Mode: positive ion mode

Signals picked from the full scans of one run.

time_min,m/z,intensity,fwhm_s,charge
12.07,102.094,4.1e0,4,-
12.08,489.347,1.2e1,4,-
12.08,455.375,7.7e0,7,-
12.08,241.887,2.8e1,13,-
12.08,159.971,1.3e1,8,-
12.08,110.521,8.1e0,3,-
12.09,143.962,3.4e1,15,-
12.09,111.523,3.1e1,4,-
12.09,140.997,2.8e1,5,-
12.09,117.960,1.8e1,6,-
12.09,243.890,1.5e1,5,-
12.09,402.294,1.0e1,3,-
12.09,446.321,7.1e0,6,-
12.09,114.016,6.1e0,8,-
12.09,161.102,5.1e0,4,-
12.10,101.014,8.1e0,4,-
12.10,125.969,6.6e0,2,-
12.10,111.913,2.6e0,7,-
12.11,113.017,2.3e1,26,-
12.11,468.383,1.6e1,7,-
12.11,101.506,1.0e1,4,-
12.11,138.984,7.1e0,3,-
12.11,305.289,5.1e0,4,-
12.11,128.024,2.0e0,7,-
12.13,223.990,1.2e1,5,-
12.13,102.508,7.1e0,3,-
12.13,502.378,3.0e0,4,-
12.13,142.994,1.2e1,6,-
12.13,167.989,7.1e0,4,-
12.14,112.517,2.4e1,10,-
12.14,145.963,1.1e1,5,-
12.14,528.425,1.0e1,4,-
12.14,111.462,3.0e0,4,-
12.15,468.396,9.6e0,7,-
12.16,313.248,1.6e1,5,-
12.16,144.979,8.1e0,4,-
12.16,397.344,7.1e0,4,-
12.19,143.967,2.9e1,4,-
12.19,445.312,2.8e1,6,-
12.19,358.272,9.1e0,6,-
